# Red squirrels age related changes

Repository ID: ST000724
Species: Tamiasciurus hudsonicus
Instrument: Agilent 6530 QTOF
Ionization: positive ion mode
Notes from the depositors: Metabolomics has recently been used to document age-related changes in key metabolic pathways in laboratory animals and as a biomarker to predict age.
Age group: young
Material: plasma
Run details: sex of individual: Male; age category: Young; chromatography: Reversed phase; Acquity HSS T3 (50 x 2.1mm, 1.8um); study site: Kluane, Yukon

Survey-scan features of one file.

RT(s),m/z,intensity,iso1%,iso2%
1399,396.256,3.4e3,-,-
1399,697.548,3.1e3,-,-
1399,144.970,3.0e3,-,-
1399,355.262,2.8e3,-,-
1399,706.548,2.7e3,-,-
1399,560.372,2.7e3,-,-
1399,408.243,1.8e4,28,45
1399,349.242,1.5e4,22,-
1399,392.241,7.5e3,-,-
1399,688.563,4.5e3,-,-
1399,451.340,3.4e3,-,-
1399,611.426,3.3e3,43,-
1399,647.507,2.8e3,-,-
1399,390.267,2.8e3,-,-
1399,464.839,2.7e3,-,-
1400,630.366,9.2e3,38,16
1400,614.375,9.2e3,51,-
1400,794.534,8.1e3,53,-
1400,822.564,6.8e3,55,44
1400,819.592,6.2e3,-,-
1400,553.407,5.1e3,48,-
1400,428.772,4.1e3,-,-
1400,909.744,3.1e3,66,55
1400,519.367,3.0e3,-,-
1400,801.578,2.7e3,-,-
1400,401.342,1.4e4,30,12
1400,423.322,1.2e4,26,-
1400,527.341,3.3e3,-,-
1401,801.591,2.9e3,-,-
1401,687.558,9.1e3,-,-
1401,192.117,6.1e3,-,-
1401,709.571,4.1e3,51,-
1401,363.307,3.5e3,-,-
1402,343.261,1.8e4,26,-
1402,606.451,1.0e4,45,-
1402,628.432,4.4e3,51,-
1402,708.464,3.6e3,-,-
1402,144.064,2.9e3,-,-
1402,730.479,2.6e3,-,-
1402,180.117,1.7e4,28,-
1402,838.558,1.2e4,56,-
1402,483.347,3.5e3,-,-
1402,421.327,2.9e3,-,-
1403,664.436,7.7e3,71,-
1403,686.449,5.0e3,89,-
1403,661.957,3.3e3,78,-
1403,620.411,1.3e4,67,-
1403,642.425,1.1e4,71,-
1403,427.765,8.3e3,50,-
1403,639.945,4.2e3,65,-
1403,315.244,4.1e3,-,-
1404,598.397,1.4e4,63,-
1404,290.237,1.4e4,36,-
1404,155.110,1.3e4,-,-
1404,271.263,1.0e4,-,-
1404,196.135,8.4e3,-,-
1404,453.335,6.8e3,34,-
1404,369.351,6.3e3,34,-
1404,687.579,6.3e3,-,-
1404,310.751,5.8e3,-,-
1404,617.932,4.9e3,72,-
1404,293.245,4.9e3,-,-
1404,597.388,3.2e3,-,-
1404,496.342,2.9e3,-,-
1404,576.386,1.2e4,63,-
1404,595.920,5.1e3,59,-
1404,573.905,4.8e3,59,-
1404,673.539,3.7e3,36,-
1404,577.514,3.1e3,-,-
1404,425.362,3.0e3,-,-
1404,812.561,2.8e3,55,-
1405,772.550,1.8e4,44,27
1405,405.752,3.8e3,32,-
1405,718.503,2.9e3,-,-
1405,522.361,2.7e3,-,-
1405,554.372,1.2e4,54,-
1405,551.895,4.0e3,-,-
1405,997.705,2.9e3,47,-
1406,532.359,1.1e4,54,-
1406,585.379,4.1e3,37,-
1406,529.881,3.9e3,64,-
1406,533.371,3.4e3,-,-
1406,734.893,2.8e3,70,-
1406,726.908,2.8e3,-,-
1406,510.346,1.1e4,61,-
1406,898.590,4.4e3,-,-
1406,437.271,3.2e3,-,-
1406,545.380,2.8e3,-,-
1406,795.544,2.6e3,-,-
1407,488.334,9.9e3,54,-
1407,687.569,6.4e3,-,-
1407,507.865,4.1e3,62,-
1407,485.854,3.7e3,-,-
1407,517.355,3.4e3,-,-
1407,909.714,3.2e3,-,-
1407,776.578,3.1e3,-,-
1407,845.628,3.0e3,-,-
1407,927.727,3.0e3,-,-
1407,953.694,2.8e3,-,-
1407,466.323,7.6e3,55,-
1407,583.397,4.7e3,41,-
1407,928.742,3.4e3,-,-
1407,395.310,3.3e3,-,-
1407,110.009,3.1e3,-,-
1407,139.984,3.1e3,-,-
1407,447.345,2.9e3,-,-
1407,843.594,2.9e3,-,-
1407,144.967,2.9e3,-,-
1407,146.957,2.6e3,-,-
1408,444.306,6.9e3,46,-
1408,419.315,6.4e3,38,-
1408,464.371,3.5e3,-,-
1408,540.825,3.1e3,-,-
1408,866.612,3.1e3,43,-
1408,422.298,3.2e3,-,-
1408,845.621,3.0e3,-,-
1408,541.337,2.9e3,-,-
1409,571.397,7.1e3,39,-
1409,821.592,5.4e3,-,-
1409,822.582,4.5e3,50,-
1409,409.325,2.7e3,-,-
1409,661.529,8.1e3,44,-
1409,777.575,5.8e3,53,-
1409,393.303,4.0e3,32,-
1409,844.594,2.7e3,-,-
1410,798.565,1.1e4,59,-
1410,742.506,7.1e3,-,-
1410,733.545,6.3e3,66,-
1410,691.538,5.2e3,47,-
1410,265.251,3.4e3,-,-
1410,552.400,2.8e3,-,-
1410,319.261,8.3e3,-,-
1410,464.386,6.2e3,44,-
1410,786.593,3.8e3,66,49
1410,577.516,2.8e3,-,-
1411,689.526,5.3e3,42,-
1411,740.490,3.4e3,56,-
1411,378.730,3.1e3,-,-
1411,519.371,2.6e3,-,-
1411,423.346,7.4e3,30,-
1411,645.490,5.6e3,-,-
1412,601.470,6.3e3,-,-
1412,369.274,4.5e3,-,-
1412,503.373,4.1e3,-,-
1412,347.293,2.7e3,-,-
1413,557.439,7.0e3,36,-
1413,819.595,3.2e3,-,-
1413,141.959,1.7e4,-,-
1413,569.385,6.2e3,36,-
1413,513.413,5.7e3,33,-
1413,671.574,4.0e3,49,-
1413,139.983,3.6e3,-,-
1414,469.381,5.3e3,34,-
1414,687.554,4.6e3,52,34
1414,721.573,3.5e3,-,-
1414,135.927,3.1e3,-,-
1414,935.729,1.4e4,-,-
1414,142.990,8.0e3,-,-
1414,585.382,8.0e3,37,19
1414,176.953,5.1e3,-,-
1414,185.988,4.4e3,-,-
1414,425.358,3.8e3,-,-
1414,97.969,3.3e3,-,-
1414,129.978,2.9e3,-,-
1414,381.335,2.7e3,-,-
1414,673.530,2.7e3,-,-
1415,608.464,4.6e3,48,-
1415,736.542,3.0e3,-,-
1415,881.737,2.6e3,64,93
1415,174.958,8.3e3,-,-
1415,455.318,7.0e3,28,-
1415,720.559,4.6e3,-,-
1415,64.016,2.8e3,-,-
1415,479.374,2.8e3,-,-
1415,909.776,2.8e3,-,-
1416,917.717,5.6e3,67,-
1416,133.930,4.7e3,-,-
1416,717.559,4.1e3,69,-
1416,98.962,4.0e3,-,-
1416,912.605,8.8e3,52,18
1416,116.986,6.9e3,-,-
1416,508.438,4.2e3,42,-
1416,931.730,2.6e3,-,-
1416,563.309,2.6e3,-,-
1416,464.380,2.6e3,-,-
1417,271.680,1.1e4,46,-
1417,547.335,7.3e3,39,-
1417,707.569,6.5e3,50,-
1417,565.306,5.8e3,35,-
1417,251.166,4.8e3,36,-
1417,723.508,4.3e3,61,-
1417,784.575,4.1e3,56,-
1417,494.418,4.1e3,-,-
1417,558.303,3.6e3,49,-
1417,482.354,3.3e3,-,-
1417,590.330,3.1e3,-,-
1417,729.561,2.9e3,50,-
1417,477.396,2.8e3,-,-
1417,143.031,4.9e3,-,-
1417,756.556,3.8e3,-,-
